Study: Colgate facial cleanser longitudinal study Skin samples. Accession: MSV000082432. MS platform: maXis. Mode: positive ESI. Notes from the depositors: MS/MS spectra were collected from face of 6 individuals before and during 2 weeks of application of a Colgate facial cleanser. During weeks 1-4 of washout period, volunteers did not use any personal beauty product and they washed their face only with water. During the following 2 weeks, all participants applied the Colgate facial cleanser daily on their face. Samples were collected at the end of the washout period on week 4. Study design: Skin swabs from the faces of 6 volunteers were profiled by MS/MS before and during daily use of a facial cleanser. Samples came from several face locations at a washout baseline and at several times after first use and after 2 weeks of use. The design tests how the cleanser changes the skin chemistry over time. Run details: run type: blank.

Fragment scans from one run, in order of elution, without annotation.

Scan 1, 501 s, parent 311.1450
| 113.093 | 60.8 |
| 123.042 | 55.4 |
| 169.048 | 79.7 |
| 253.104 | 94.6 |
| 255.109 | 66.2 |
| 270.277 | 78.4 |
| 273.157 | 100.0 |
| 309.130 | 58.1 |
| 309.204 | 66.2 |
| 309.308 | 56.7 |

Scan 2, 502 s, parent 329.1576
| 101.041 | 16.3 |
| 115.076 | 16.0 |
| 162.901 | 22.8 |
| 207.121 | 23.1 |
| 286.278 | 14.5 |
| 290.832 | 12.9 |
| 327.121 | 14.5 |
| 327.245 | 14.1 |
| 327.343 | 18.2 |
| 329.156 | 100.0 |

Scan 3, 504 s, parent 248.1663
| 105.069 | 14.1 |
| 124.087 | 100.0 |
| 125.091 | 10.1 |
| 189.046 | 7.7 |
| 189.112 | 8.7 |
| 230.141 | 12.4 |

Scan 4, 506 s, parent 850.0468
| 236.958 | 13.3 |
| 255.992 | 10.9 |
| 277.205 | 9.6 |
| 329.989 | 9.6 |
| 350.263 | 10.5 |
| 371.239 | 9.8 |
| 563.962 | 18.3 |
| 675.976 | 15.9 |
| 807.997 | 100.0 |
| 809.005 | 27.8 |

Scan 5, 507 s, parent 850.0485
| 153.981 | 10.8 |
| 230.920 | 10.2 |
| 319.931 | 9.2 |
| 326.997 | 9.9 |
| 421.987 | 9.6 |
| 675.965 | 9.1 |
| 731.618 | 10.1 |
| 807.998 | 100.0 |
| 809.018 | 13.6 |
| 850.056 | 30.3 |

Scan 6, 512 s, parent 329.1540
| 121.102 | 9.8 |
| 147.040 | 13.0 |
| 186.154 | 9.3 |
| 197.082 | 11.3 |
| 217.132 | 10.4 |
| 252.200 | 12.2 |
| 282.274 | 13.0 |
| 286.301 | 21.5 |
| 287.303 | 9.5 |
| 329.157 | 100.0 |

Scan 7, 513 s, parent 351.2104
| 139.071 | 21.4 |
| 226.950 | 21.4 |
| 230.141 | 14.7 |
| 265.097 | 12.6 |
| 277.279 | 20.5 |
| 291.182 | 18.8 |
| 305.245 | 14.4 |
| 349.199 | 45.2 |
| 349.288 | 17.9 |
| 351.215 | 100.0 |

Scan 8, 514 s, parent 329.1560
| 99.043 | 10.9 |
| 102.059 | 7.7 |
| 219.132 | 10.0 |
| 231.133 | 11.2 |
| 239.113 | 9.1 |
| 267.119 | 8.5 |
| 267.151 | 10.6 |
| 289.203 | 7.4 |
| 327.247 | 14.8 |
| 329.156 | 100.0 |

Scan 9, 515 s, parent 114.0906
| 113.019 | 21.4 |
| 113.057 | 26.5 |
| 114.051 | 19.4 |
| 114.078 | 20.7 |
| 114.092 | 100.0 |

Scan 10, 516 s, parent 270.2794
| 95.084 | 100.0 |
| 121.066 | 70.6 |
| 125.134 | 94.1 |
| 189.133 | 85.3 |
| 233.080 | 66.2 |

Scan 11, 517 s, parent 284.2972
| 95.085 | 58.1 |
| 128.108 | 47.3 |
| 200.081 | 57.1 |
| 226.080 | 61.6 |
| 236.211 | 44.6 |
| 242.281 | 100.0 |
| 247.175 | 53.6 |
| 253.185 | 50.9 |
| 261.901 | 67.0 |
| 275.143 | 56.3 |

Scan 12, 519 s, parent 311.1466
| 127.150 | 19.8 |
| 145.104 | 32.4 |
| 153.089 | 30.2 |
| 197.086 | 29.3 |
| 246.229 | 32.9 |
| 252.164 | 30.6 |
| 270.281 | 100.0 |
| 309.095 | 24.3 |
| 309.134 | 31.1 |
| 311.148 | 41.4 |

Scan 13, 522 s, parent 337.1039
| 91.057 | 2.1 |
| 121.102 | 1.8 |
| 125.097 | 2.2 |
| 177.157 | 1.6 |
| 261.247 | 2.2 |
| 275.188 | 1.6 |
| 291.247 | 1.8 |
| 303.301 | 1.6 |
| 335.187 | 2.6 |
| 337.102 | 100.0 |

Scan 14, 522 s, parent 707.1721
| 158.122 | 12.4 |
| 203.127 | 16.7 |
| 291.233 | 17.1 |
| 297.080 | 18.0 |
| 301.066 | 13.2 |
| 365.138 | 23.1 |
| 372.112 | 16.8 |
| 373.098 | 22.7 |
| 447.125 | 23.5 |
| 707.169 | 100.0 |

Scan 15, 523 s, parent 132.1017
| 86.096 | 22.6 |
| 114.018 | 19.2 |
| 115.959 | 11.4 |
| 121.969 | 10.1 |
| 132.100 | 100.0 |

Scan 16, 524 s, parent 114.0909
| 114.025 | 12.8 |
| 114.093 | 100.0 |
| 114.126 | 14.6 |
| 114.363 | 4.6 |
| 114.513 | 7.6 |

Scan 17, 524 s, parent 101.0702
| 100.075 | 40.0 |
| 101.072 | 100.0 |

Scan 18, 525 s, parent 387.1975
| 181.090 | 21.6 |
| 284.162 | 16.5 |
| 297.156 | 18.8 |
| 341.194 | 16.5 |
| 385.061 | 18.4 |
| 385.170 | 20.4 |
| 385.191 | 29.8 |
| 385.251 | 64.7 |
| 387.198 | 100.0 |

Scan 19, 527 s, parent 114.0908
| 113.073 | 18.9 |
| 114.091 | 100.0 |

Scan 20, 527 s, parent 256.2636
| 99.042 | 15.1 |
| 99.078 | 18.2 |
| 179.106 | 13.8 |
| 196.138 | 15.6 |
| 211.130 | 16.7 |
| 239.039 | 5.0 |
| 256.260 | 100.0 |

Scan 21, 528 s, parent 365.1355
| 87.046 | 7.8 |
| 109.101 | 4.0 |
| 149.058 | 5.7 |
| 208.140 | 4.0 |
| 260.133 | 4.0 |
| 284.295 | 7.5 |
| 306.116 | 4.3 |
| 346.244 | 4.2 |
| 363.165 | 7.3 |
| 365.135 | 100.0 |

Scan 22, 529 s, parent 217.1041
| 124.040 | 17.5 |
| 217.105 | 100.0 |

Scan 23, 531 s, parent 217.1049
| 190.072 | 15.9 |
| 217.105 | 100.0 |

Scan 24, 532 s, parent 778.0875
| 101.097 | 17.3 |
| 103.075 | 16.7 |
| 109.093 | 16.9 |
| 178.149 | 17.1 |
| 225.936 | 19.7 |
| 233.174 | 36.6 |
| 429.945 | 21.7 |
| 693.993 | 100.0 |
| 736.044 | 66.5 |
| 778.089 | 32.4 |

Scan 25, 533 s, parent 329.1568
| 98.981 | 14.5 |
| 111.040 | 17.5 |
| 176.986 | 16.3 |
| 183.057 | 16.3 |
| 191.027 | 17.8 |
| 239.085 | 13.6 |
| 269.245 | 15.4 |
| 271.118 | 21.8 |
| 293.167 | 12.4 |
| 329.154 | 100.0 |

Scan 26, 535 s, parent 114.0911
| 79.053 | 18.5 |
| 114.092 | 100.0 |

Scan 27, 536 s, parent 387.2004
| 137.058 | 50.0 |
| 155.108 | 57.9 |
| 168.076 | 53.5 |
| 197.078 | 70.2 |
| 211.088 | 74.6 |
| 384.295 | 54.4 |
| 385.184 | 79.8 |
| 385.257 | 100.0 |
| 385.276 | 97.4 |
| 385.313 | 52.6 |

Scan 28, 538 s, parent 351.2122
| 131.071 | 20.8 |
| 170.133 | 26.1 |
| 247.131 | 15.5 |
| 263.164 | 17.1 |
| 279.145 | 14.0 |
| 289.151 | 21.7 |
| 349.148 | 15.5 |
| 349.188 | 26.7 |
| 349.222 | 12.1 |
| 351.210 | 100.0 |

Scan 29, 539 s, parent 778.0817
| 115.075 | 18.0 |
| 117.090 | 49.0 |
| 175.134 | 32.5 |
| 227.206 | 22.2 |
| 317.934 | 27.0 |
| 521.993 | 19.0 |
| 562.989 | 20.1 |
| 693.982 | 94.2 |
| 694.007 | 100.0 |
| 778.081 | 39.9 |

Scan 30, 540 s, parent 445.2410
| 109.065 | 21.2 |
| 157.084 | 19.5 |
| 173.053 | 16.1 |
| 313.159 | 14.8 |
| 359.026 | 21.2 |
| 399.237 | 15.0 |
| 429.097 | 17.8 |
| 443.246 | 18.1 |
| 443.320 | 20.6 |
| 445.237 | 100.0 |

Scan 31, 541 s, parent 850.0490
| 227.930 | 5.5 |
| 299.936 | 5.2 |
| 319.941 | 6.7 |
| 543.958 | 4.7 |
| 621.410 | 4.7 |
| 655.972 | 4.7 |
| 675.964 | 8.9 |
| 807.998 | 100.0 |
| 809.008 | 17.5 |
| 850.043 | 27.2 |

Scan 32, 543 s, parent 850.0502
| 238.959 | 4.6 |
| 319.933 | 6.1 |
| 355.963 | 6.2 |
| 431.942 | 4.7 |
| 437.328 | 5.8 |
| 675.979 | 9.1 |
| 694.015 | 4.9 |
| 807.999 | 100.0 |
| 809.010 | 18.3 |
| 850.049 | 58.7 |

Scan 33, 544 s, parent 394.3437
| 127.111 | 8.7 |
| 134.093 | 9.7 |
| 155.180 | 9.9 |
| 167.036 | 10.5 |
| 173.137 | 11.0 |
| 233.117 | 13.5 |
| 249.180 | 8.7 |
| 324.262 | 9.3 |
| 377.336 | 9.0 |
| 394.347 | 100.0 |

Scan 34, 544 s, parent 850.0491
| 324.945 | 4.4 |
| 431.939 | 4.6 |
| 563.959 | 5.4 |
| 564.964 | 6.3 |
| 655.962 | 4.9 |
| 675.974 | 5.6 |
| 695.993 | 4.8 |
| 808.004 | 100.0 |
| 809.003 | 26.6 |
| 850.045 | 35.4 |

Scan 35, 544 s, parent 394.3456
| 189.075 | 8.3 |
| 193.081 | 6.9 |
| 203.109 | 6.5 |
| 215.148 | 8.6 |
| 237.180 | 6.3 |
| 250.159 | 8.5 |
| 252.174 | 7.9 |
| 263.182 | 6.9 |
| 279.150 | 11.6 |
| 394.347 | 100.0 |

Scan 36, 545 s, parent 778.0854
| 81.032 | 14.2 |
| 117.088 | 21.7 |
| 223.064 | 12.2 |
| 355.072 | 16.0 |
| 372.099 | 18.8 |
| 415.020 | 11.2 |
| 437.193 | 13.1 |
| 561.957 | 16.5 |
| 693.987 | 100.0 |
| 736.045 | 14.7 |

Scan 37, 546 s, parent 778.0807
| 267.005 | 24.5 |
| 281.054 | 35.0 |
| 285.014 | 23.9 |
| 298.079 | 25.1 |
| 355.074 | 37.7 |
| 359.023 | 23.9 |
| 371.102 | 39.9 |
| 429.093 | 28.7 |
| 693.997 | 100.0 |
| 736.048 | 34.8 |

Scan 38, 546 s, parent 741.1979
| 167.061 | 17.8 |
| 239.091 | 22.5 |
| 281.055 | 21.0 |
| 299.061 | 100.0 |
| 300.063 | 39.1 |
| 359.025 | 27.8 |
| 415.035 | 19.1 |
| 429.088 | 34.6 |
| 503.114 | 43.0 |
| 504.107 | 31.4 |

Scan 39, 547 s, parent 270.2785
| 185.116 | 10.0 |
| 215.137 | 7.2 |
| 235.201 | 7.0 |
| 240.229 | 4.9 |
| 251.163 | 8.3 |
| 270.282 | 100.0 |

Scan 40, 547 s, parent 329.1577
| 85.063 | 14.7 |
| 98.069 | 11.4 |
| 121.105 | 15.3 |
| 139.111 | 12.5 |
| 181.125 | 10.5 |
| 185.084 | 10.7 |
| 270.276 | 11.4 |
| 272.233 | 19.5 |
| 309.200 | 32.0 |
| 329.157 | 100.0 |

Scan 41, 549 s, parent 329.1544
| 114.092 | 100.0 |
| 137.054 | 69.5 |
| 157.081 | 63.0 |
| 169.098 | 55.5 |
| 177.165 | 51.9 |
| 228.083 | 46.3 |
| 269.185 | 57.4 |
| 282.277 | 51.9 |
| 293.159 | 50.9 |
| 293.279 | 60.2 |

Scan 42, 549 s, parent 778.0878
| 175.138 | 12.7 |
| 347.988 | 12.9 |
| 355.072 | 16.4 |
| 359.027 | 27.5 |
| 373.093 | 12.9 |
| 429.082 | 16.3 |
| 445.112 | 21.3 |
| 507.431 | 15.3 |
| 693.991 | 100.0 |
| 736.036 | 16.9 |

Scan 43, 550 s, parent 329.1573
| 157.124 | 12.5 |
| 263.884 | 12.8 |
| 273.184 | 13.9 |
| 282.280 | 13.2 |
| 311.217 | 4.9 |
| 313.199 | 11.1 |
| 327.135 | 3.9 |
| 329.157 | 100.0 |

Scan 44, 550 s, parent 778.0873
| 103.073 | 21.4 |
| 231.160 | 19.4 |
| 234.176 | 21.6 |
| 264.267 | 18.5 |
| 359.030 | 28.9 |
| 371.100 | 27.5 |
| 503.108 | 19.2 |
| 693.993 | 100.0 |
| 736.044 | 46.7 |
| 778.081 | 44.0 |

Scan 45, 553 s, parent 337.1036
| 137.092 | 5.1 |
| 156.132 | 5.0 |
| 240.240 | 5.1 |
| 259.219 | 6.1 |
| 275.142 | 5.6 |
| 303.303 | 7.7 |
| 321.311 | 12.5 |
| 322.314 | 7.4 |
| 335.115 | 4.8 |
| 337.105 | 100.0 |

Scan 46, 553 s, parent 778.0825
| 117.088 | 22.4 |
| 157.124 | 27.8 |
| 175.133 | 21.9 |
| 359.025 | 38.6 |
| 371.100 | 32.2 |
| 541.960 | 23.5 |
| 693.996 | 100.0 |
| 695.012 | 21.4 |
| 736.053 | 54.6 |
| 778.090 | 32.2 |

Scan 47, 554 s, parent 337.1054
| 135.112 | 8.5 |
| 178.163 | 5.2 |
| 245.188 | 6.9 |
| 251.164 | 4.9 |
| 278.995 | 5.2 |
| 320.121 | 6.0 |
| 321.321 | 5.1 |
| 335.177 | 13.3 |
| 335.227 | 8.7 |
| 337.106 | 100.0 |

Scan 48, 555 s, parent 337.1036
| 149.125 | 5.6 |
| 184.173 | 5.7 |
| 198.177 | 5.6 |
| 226.135 | 5.4 |
| 240.230 | 5.2 |
| 317.210 | 4.5 |
| 319.280 | 6.7 |
| 335.177 | 16.3 |
| 335.227 | 4.3 |
| 337.106 | 100.0 |

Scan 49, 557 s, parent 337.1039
| 95.088 | 15.6 |
| 123.118 | 19.2 |
| 125.057 | 9.0 |
| 258.137 | 6.0 |
| 277.173 | 6.9 |
| 281.103 | 9.2 |
| 293.044 | 11.2 |
| 321.313 | 8.9 |
| 335.191 | 15.9 |
| 337.105 | 100.0 |

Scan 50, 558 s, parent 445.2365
| 125.060 | 21.1 |
| 131.075 | 30.5 |
| 137.127 | 16.1 |
| 183.094 | 23.2 |
| 255.115 | 26.0 |
| 295.184 | 18.9 |
| 399.235 | 29.5 |
| 443.283 | 18.6 |
| 443.328 | 61.4 |
| 445.242 | 100.0 |

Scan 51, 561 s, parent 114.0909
| 114.090 | 100.0 |
| 114.342 | 10.8 |
| 114.440 | 2.8 |

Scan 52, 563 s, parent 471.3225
| 149.101 | 76.1 |
| 220.110 | 64.8 |
| 233.169 | 76.1 |
| 287.179 | 61.9 |
| 333.249 | 66.2 |
| 393.177 | 61.9 |
| 395.095 | 100.0 |
| 423.342 | 80.3 |
| 425.221 | 60.6 |
| 469.440 | 67.6 |

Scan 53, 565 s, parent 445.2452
| 95.054 | 21.0 |
| 132.103 | 8.6 |
| 225.042 | 12.4 |
| 227.030 | 23.0 |
| 235.121 | 8.6 |
| 343.003 | 14.4 |
| 424.460 | 15.7 |
| 443.288 | 13.4 |
| 443.339 | 21.3 |
| 445.241 | 100.0 |

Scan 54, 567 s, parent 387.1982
| 98.982 | 24.4 |
| 105.070 | 16.4 |
| 125.092 | 22.2 |
| 141.084 | 16.4 |
| 199.130 | 21.9 |
| 223.060 | 39.7 |
| 260.064 | 18.9 |
| 297.120 | 16.9 |
| 385.259 | 21.9 |
| 387.197 | 100.0 |

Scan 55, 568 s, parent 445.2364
| 129.092 | 14.6 |
| 131.066 | 17.9 |
| 139.076 | 15.6 |
| 183.214 | 15.1 |
| 195.128 | 16.6 |
| 242.120 | 14.1 |
| 285.126 | 16.9 |
| 357.187 | 18.1 |
| 359.020 | 13.6 |
| 445.241 | 100.0 |

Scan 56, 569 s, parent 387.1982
| 195.176 | 12.9 |
| 223.065 | 19.9 |
| 233.191 | 14.4 |
| 270.270 | 14.1 |
| 309.207 | 11.9 |
| 327.176 | 15.6 |
| 341.182 | 10.9 |
| 370.295 | 10.2 |
| 385.244 | 8.3 |
| 387.195 | 100.0 |

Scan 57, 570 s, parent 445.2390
| 100.079 | 19.1 |
| 113.133 | 12.7 |
| 135.076 | 12.2 |
| 149.061 | 14.3 |
| 323.291 | 12.2 |
| 429.086 | 15.4 |
| 443.216 | 17.7 |
| 443.303 | 29.0 |
| 443.334 | 38.7 |
| 445.244 | 100.0 |

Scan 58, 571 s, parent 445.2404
| 85.103 | 17.3 |
| 125.100 | 20.9 |
| 127.145 | 15.2 |
| 205.035 | 15.7 |
| 307.187 | 14.4 |
| 387.215 | 16.2 |
| 399.242 | 17.8 |
| 443.232 | 14.7 |
| 443.344 | 31.4 |
| 445.238 | 100.0 |

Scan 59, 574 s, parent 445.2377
| 132.099 | 95.3 |
| 149.061 | 100.0 |
| 237.179 | 61.0 |
| 257.216 | 81.3 |
| 277.219 | 76.6 |
| 299.117 | 81.3 |
| 365.302 | 82.8 |
| 431.090 | 84.4 |
| 443.293 | 68.8 |
| 443.327 | 89.1 |

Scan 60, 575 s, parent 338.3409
| 103.073 | 25.2 |
| 191.169 | 16.7 |
| 226.217 | 14.1 |
| 261.226 | 17.0 |
| 279.227 | 17.6 |
| 290.207 | 23.5 |
| 303.316 | 15.0 |
| 321.320 | 32.3 |
| 336.260 | 16.4 |
| 338.336 | 100.0 |

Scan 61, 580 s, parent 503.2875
| 127.145 | 84.4 |
| 175.129 | 56.3 |
| 253.136 | 76.6 |
| 279.150 | 79.7 |
| 307.151 | 82.8 |
| 329.149 | 71.9 |
| 384.228 | 75.0 |
| 456.255 | 100.0 |
| 457.267 | 68.8 |
| 477.410 | 59.4 |

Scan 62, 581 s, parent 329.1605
| 109.099 | 76.3 |
| 169.079 | 80.0 |
| 176.982 | 72.5 |
| 189.135 | 100.0 |
| 194.125 | 76.3 |
| 211.131 | 96.3 |
| 237.150 | 56.3 |
| 251.202 | 72.5 |
| 310.294 | 58.8 |
| 311.217 | 60.0 |

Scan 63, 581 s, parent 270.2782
| 99.047 | 17.2 |
| 109.106 | 12.1 |
| 123.079 | 11.9 |
| 125.099 | 14.1 |
| 141.124 | 11.1 |
| 157.091 | 11.5 |
| 189.153 | 10.7 |
| 201.131 | 16.2 |
| 235.135 | 11.1 |
| 270.282 | 100.0 |

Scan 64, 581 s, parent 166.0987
| 124.093 | 17.2 |
| 166.100 | 100.0 |

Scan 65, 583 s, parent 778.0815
| 117.090 | 23.6 |
| 157.122 | 18.3 |
| 175.128 | 17.6 |
| 367.283 | 11.3 |
| 449.963 | 13.5 |
| 663.439 | 15.8 |
| 693.996 | 100.0 |
| 695.007 | 22.3 |
| 737.022 | 11.9 |
| 778.088 | 18.3 |

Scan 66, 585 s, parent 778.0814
| 175.130 | 21.2 |
| 189.075 | 28.4 |
| 233.174 | 28.4 |
| 291.220 | 25.7 |
| 297.927 | 26.4 |
| 317.924 | 19.5 |
| 561.975 | 31.1 |
| 693.992 | 100.0 |
| 736.030 | 37.8 |
| 778.085 | 40.5 |

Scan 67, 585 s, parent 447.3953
| 82.987 | 24.9 |
| 127.148 | 27.3 |
| 167.115 | 38.0 |
| 179.086 | 24.4 |
| 183.212 | 45.4 |
| 271.244 | 18.5 |
| 277.039 | 23.9 |
| 299.237 | 29.3 |
| 338.163 | 18.5 |
| 445.234 | 100.0 |

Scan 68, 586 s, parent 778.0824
| 184.210 | 12.0 |
| 235.123 | 13.7 |
| 292.306 | 15.6 |
| 449.965 | 18.9 |
| 542.952 | 13.7 |
| 693.998 | 100.0 |
| 694.990 | 35.2 |
| 736.033 | 47.8 |
| 736.080 | 19.6 |
| 778.081 | 31.4 |

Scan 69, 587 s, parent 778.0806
| 117.087 | 13.8 |
| 175.125 | 14.2 |
| 189.071 | 14.4 |
| 211.097 | 16.9 |
| 234.177 | 16.7 |
| 264.275 | 14.2 |
| 633.498 | 14.0 |
| 693.988 | 100.0 |
| 736.043 | 38.5 |
| 778.079 | 35.2 |

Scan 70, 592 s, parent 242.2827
| 205.122 | 11.2 |
| 242.285 | 100.0 |

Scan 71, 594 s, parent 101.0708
| 100.070 | 14.7 |
| 100.432 | 3.8 |
| 100.987 | 13.1 |
| 101.070 | 100.0 |

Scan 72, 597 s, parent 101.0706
| 100.117 | 5.6 |
| 100.512 | 13.2 |
| 100.830 | 1.6 |
| 100.967 | 5.9 |
| 101.070 | 100.0 |
| 101.188 | 2.8 |
| 101.288 | 1.4 |

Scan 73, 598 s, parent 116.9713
| 92.948 | 3.4 |
| 94.942 | 3.6 |
| 97.947 | 5.7 |
| 99.968 | 6.2 |
| 106.969 | 7.1 |
| 116.973 | 100.0 |

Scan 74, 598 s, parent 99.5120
| 83.938 | 47.5 |
| 84.941 | 27.9 |
| 87.004 | 85.3 |
| 88.001 | 68.8 |
| 92.948 | 65.6 |
| 97.009 | 100.0 |
| 97.954 | 62.3 |
| 98.008 | 59.8 |

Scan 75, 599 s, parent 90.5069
| 87.003 | 100.0 |
| 87.505 | 40.0 |
| 88.004 | 49.4 |

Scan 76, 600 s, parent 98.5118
| 81.937 | 5.6 |
| 87.004 | 100.0 |
| 87.904 | 2.1 |
| 89.965 | 2.7 |
| 90.946 | 11.4 |
| 96.010 | 16.3 |
| 97.009 | 8.4 |
